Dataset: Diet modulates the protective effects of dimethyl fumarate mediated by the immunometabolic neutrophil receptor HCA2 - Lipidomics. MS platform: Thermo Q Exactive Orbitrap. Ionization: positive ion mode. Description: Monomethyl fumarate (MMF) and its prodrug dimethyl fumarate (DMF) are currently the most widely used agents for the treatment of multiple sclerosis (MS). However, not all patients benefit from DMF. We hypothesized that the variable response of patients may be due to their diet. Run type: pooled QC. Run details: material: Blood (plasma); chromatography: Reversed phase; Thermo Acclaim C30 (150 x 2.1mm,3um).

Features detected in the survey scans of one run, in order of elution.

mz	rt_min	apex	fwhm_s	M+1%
1630.213	11.76	8.3e5	25	90
1688.691	11.76	8.2e5	11	129
1221.397	11.76	8.1e5	16	82
1282.379	11.76	7.8e5	16	98
1700.184	11.76	7.7e5	14	-
1233.400	11.76	7.5e5	19	100
871.664	11.76	6.9e5	37	-
1669.695	11.76	6.9e5	16	-
1704.193	11.76	6.0e5	14	155
1221.897	11.76	5.7e5	22	117
1320.389	11.76	5.6e5	16	107
1245.408	11.76	5.1e5	14	-
1686.690	11.76	4.8e5	14	183
1644.682	11.76	4.1e5	14	-
797.655	11.82	2.7e6	13	53
850.572	11.82	2.4e6	28	49
1608.195	11.82	2.0e6	16	85
1589.167	11.82	1.7e6	9	57
842.602	11.82	1.6e6	22	53
798.541	11.82	1.1e6	13	-
835.100	11.82	1.1e6	22	-
775.529	11.82	8.2e5	13	-
919.576	11.87	1.4e6	29	50
864.573	11.87	9.1e5	32	57
820.521	11.87	6.6e5	9	-
819.638	11.87	5.4e5	12	-
822.093	11.87	5.2e5	25	-
816.588	11.92	2.3e6	17	50
613.556	11.92	2.1e6	15	40
791.615	11.92	1.6e6	21	28
1038.562	11.92	8.8e5	26	65
1554.183	11.92	8.0e5	15	77
1606.211	11.92	6.6e5	25	76
1532.204	11.92	5.9e5	15	92
1194.893	11.92	4.6e5	14	87
901.577	11.92	3.4e5	21	-
856.582	11.92	3.0e5	52	-
856.545	11.92	3.0e5	14	-
742.573	11.97	5.7e6	19	50
970.574	11.97	2.1e6	29	57
1580.198	11.97	1.1e6	14	97
892.557	11.97	1.1e6	32	-
1558.216	11.97	9.4e5	14	91
1106.551	11.97	6.5e5	23	69
960.545	11.97	4.1e5	17	-
764.617	11.97	3.4e5	11	-
1207.397	11.97	3.3e5	14	-
630.555	11.97	2.9e5	24	-
1052.578	11.97	2.6e5	18	-
884.574	11.97	2.4e5	11	-
896.568	11.97	2.0e5	16	-
865.649	12.02	8.9e5	35	31
848.652	12.02	7.5e5	16	-
872.658	12.02	6.3e5	18	80
771.640	12.02	6.0e5	17	-
1490.874	12.02	4.4e5	10	-
828.631	12.02	4.2e5	13	-
886.628	12.02	3.1e5	15	56
866.540	12.02	2.2e5	17	-
846.599	12.06	6.8e6	17	57
914.587	12.06	1.8e6	18	52
1468.892	12.06	5.9e5	15	82
754.575	12.06	5.4e5	12	-
1174.541	12.06	3.6e5	17	-
987.565	12.06	3.1e5	11	-
639.572	12.06	2.6e5	15	-
931.578	12.06	2.1e5	14	-
841.098	12.06	1.9e5	9	-
1050.563	12.06	1.7e5	11	-
861.686	12.10	3.6e5	14	60
1028.534	12.10	3.0e5	14	71
973.551	12.10	1.9e5	12	-
883.668	12.10	1.8e5	12	-
983.579	12.10	1.8e5	11	-
563.466	12.13	8.5e5	14	36
653.551	12.13	5.2e5	12	42
816.552	12.13	3.5e5	12	57
904.558	12.13	2.9e5	12	63
804.592	12.13	2.0e5	9	47
794.571	12.17	1.9e6	12	54
838.538	12.17	2.9e5	9	-
732.555	12.17	2.7e5	41	-
631.567	12.20	1.8e6	12	44
639.497	12.20	1.1e6	18	44
770.571	12.20	9.4e5	15	61
691.529	12.20	9.3e5	12	46
908.625	12.20	6.5e5	12	54
913.579	12.20	5.9e5	12	-
935.564	12.20	3.9e5	12	50
686.574	12.20	2.8e5	11	43
792.553	12.20	2.7e5	11	39
724.528	12.20	2.4e5	12	50
1003.553	12.20	1.9e5	8	-
669.546	12.20	1.7e5	11	-
589.481	12.22	2.4e6	13	39
702.545	12.22	9.5e5	15	43
890.528	12.22	3.5e5	8	54
958.515	12.22	3.4e5	11	68
549.489	12.22	3.2e5	13	46
584.526	12.22	2.1e5	11	-
1026.504	12.22	1.6e5	8	88
778.577	12.26	6.8e6	16	47
637.557	12.26	1.4e6	16	43
800.560	12.26	1.3e6	20	53
822.541	12.26	9.7e5	11	47
681.486	12.26	6.2e5	13	50
980.674	12.26	3.7e5	10	-
634.541	12.26	2.8e5	15	52
858.563	12.26	1.6e5	13	-
665.513	12.31	8.0e6	13	47
822.637	12.31	5.1e6	21	51
958.691	12.31	2.3e6	13	63
660.558	12.31	2.0e6	13	48
844.619	12.31	1.1e6	21	47
643.531	12.31	8.4e5	13	44
589.556	12.31	8.3e5	16	44
625.521	12.31	4.2e5	10	47
853.609	12.31	2.6e5	13	-
339.289	12.31	1.9e5	13	-
1451.106	12.31	1.6e5	10	94
912.606	12.31	1.6e5	13	-
770.606	12.36	3.7e6	20	48
890.586	12.36	2.4e6	23	51
792.589	12.36	6.1e5	17	64
886.591	12.36	6.1e5	21	-
696.558	12.36	5.0e5	12	-
728.560	12.36	4.2e5	16	-
958.573	12.36	4.0e5	26	70
880.552	12.36	2.7e5	19	-
1026.563	12.36	2.6e5	25	-
932.500	12.36	2.3e5	14	-
1094.549	12.36	1.8e5	11	-
818.603	12.40	8.8e6	21	48
615.496	12.40	2.4e6	15	-
774.542	12.40	2.3e6	14	37
984.706	12.40	2.1e6	12	60
1526.867	12.40	1.8e6	14	84
605.550	12.40	1.3e6	14	37
1464.895	12.40	1.2e6	14	83
611.541	12.40	1.1e6	14	44
1516.379	12.40	6.4e5	14	99
575.504	12.40	6.1e5	12	-
838.567	12.40	6.1e5	17	-
1594.857	12.40	5.5e5	17	92
1527.370	12.40	5.4e5	9	271
801.698	12.40	3.6e5	20	-
1477.122	12.40	3.3e5	16	87
1554.178	12.40	3.2e5	14	-
907.574	12.40	3.0e5	23	-
864.509	12.40	3.0e5	14	-
1453.118	12.40	1.8e5	14	-
1634.212	12.46	1.3e6	15	115
1564.166	12.46	1.2e6	12	75
774.930	12.46	1.1e6	17	88
1612.232	12.46	1.0e6	15	92
850.630	12.46	7.5e5	24	-
1608.125	12.46	5.5e5	12	-
1586.141	12.46	5.4e5	12	106
1427.104	12.46	5.3e5	20	103
1630.208	12.46	4.8e5	15	102
1922.683	12.46	4.6e5	12	-
1169.741	12.46	3.9e5	15	146
1590.184	12.46	3.8e5	15	106
1214.729	12.46	3.4e5	12	85
1197.981	12.46	3.4e5	20	115
1280.827	12.46	3.2e5	23	-
1175.738	12.46	2.9e5	12	-
848.541	12.46	2.1e5	35	-
1584.828	12.46	1.7e5	14	-
1646.206	12.51	3.0e6	12	110
1624.225	12.51	2.6e6	12	85
850.572	12.51	1.7e6	20	53
928.602	12.51	1.5e6	20	52
1180.733	12.51	1.2e6	15	96
1672.225	12.51	1.0e6	12	98
835.098	12.51	9.3e5	14	-
725.163	12.51	9.2e5	8	51
1240.905	12.51	8.3e5	12	82
503.108	12.51	7.8e5	11	-
871.668	12.51	7.5e5	17	56
1234.904	12.51	6.6e5	12	-
1417.083	12.51	4.4e5	11	-
1609.230	12.51	4.3e5	12	-
828.598	12.51	4.0e5	12	94
848.106	12.51	3.7e5	12	-
1714.195	12.51	3.7e5	17	-
742.197	12.51	3.5e5	8	-
888.648	12.51	3.3e5	26	61
1621.193	12.51	3.3e5	12	-
1575.543	12.51	3.0e5	12	183
996.593	12.51	2.9e5	25	-
887.594	12.51	2.7e5	28	-
1589.055	12.51	2.6e5	12	-
1586.538	12.51	2.5e5	12	205
984.591	12.51	2.5e5	11	-
890.663	12.51	2.0e5	26	-
1228.407	12.51	1.8e5	16	-
600.520	12.55	7.8e6	14	40
766.611	12.55	3.3e6	26	51
1187.962	12.55	1.7e6	14	78
